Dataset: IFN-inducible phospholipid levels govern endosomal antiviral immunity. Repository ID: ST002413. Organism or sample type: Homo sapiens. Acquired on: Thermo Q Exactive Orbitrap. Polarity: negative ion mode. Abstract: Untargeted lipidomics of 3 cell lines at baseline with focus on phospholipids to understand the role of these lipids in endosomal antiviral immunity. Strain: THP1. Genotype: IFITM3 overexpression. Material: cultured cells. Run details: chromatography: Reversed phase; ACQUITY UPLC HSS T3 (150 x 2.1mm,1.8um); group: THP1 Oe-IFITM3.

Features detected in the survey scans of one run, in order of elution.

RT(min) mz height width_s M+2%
15.13 770.573 2.8e5 28 -
15.16 860.641 4.0e5 22 15
15.16 874.656 2.0e5 22 -
15.18 834.623 1.2e6 23 13
15.18 848.639 5.9e5 23 -
15.20 714.547 5.9e5 22 10
15.25 772.588 1.9e5 15 16
15.29 174.002 1.6e5 4 -
15.32 158.975 3.4e6 7 3
15.32 217.004 9.5e5 6 -
15.32 202.988 8.9e5 6 -
15.32 234.977 8.8e5 6 -
15.32 235.975 6.7e5 6 -
15.32 204.941 3.9e5 7 -
15.32 159.975 3.7e5 7 -
15.32 177.968 3.4e5 4 -
15.32 236.972 3.2e5 6 -
15.32 188.972 3.0e5 4 -
15.32 810.532 2.9e5 8 -
15.32 221.959 2.7e5 4 -
15.32 202.940 2.6e5 7 -
15.32 174.955 2.5e5 6 -
15.32 201.941 2.5e5 7 -
15.32 220.961 2.4e5 4 -
15.32 198.942 2.2e5 7 -
15.32 341.110 2.1e5 6 -
15.32 157.012 1.8e5 6 -
15.32 808.517 1.7e5 7 -
15.32 156.981 1.6e5 7 -
15.32 240.970 1.6e5 4 -
15.32 206.943 1.6e5 7 -
15.34 788.549 7.5e5 7 -
15.34 786.533 6.6e5 7 -
15.34 174.041 3.8e5 4 -
15.34 760.517 3.5e5 7 11
15.34 836.549 3.5e5 7 22
15.34 834.533 1.6e5 7 -
15.36 196.902 3.5e5 7 -
15.39 194.906 1.3e6 12 -
15.39 195.906 2.1e5 12 -
15.41 240.872 1.6e6 11 -
15.41 238.871 1.1e6 11 -
15.41 237.872 1.1e6 11 -
15.41 234.873 1.0e6 11 -
15.41 236.871 6.6e5 11 -
15.41 242.874 6.5e5 11 -
15.41 239.872 6.2e5 11 -
15.41 272.862 5.5e5 11 -
15.41 270.861 3.9e5 11 -
15.41 266.863 3.2e5 11 -
15.41 268.861 2.3e5 11 -
15.41 274.864 2.2e5 12 -
15.43 162.893 6.0e5 20 -
15.43 159.894 4.0e5 20 -
15.43 269.862 3.8e5 11 -
15.43 180.859 2.9e5 16 -
15.43 271.863 2.1e5 11 -
15.43 177.860 1.9e5 16 -
15.43 178.859 1.8e5 16 -
15.43 174.861 1.7e5 16 -
15.46 160.892 4.2e5 20 -
15.46 156.894 3.6e5 20 -
15.46 164.895 2.5e5 20 -
15.46 161.894 2.4e5 20 -
15.46 158.893 2.2e5 12 -
15.46 204.904 1.7e5 13 -
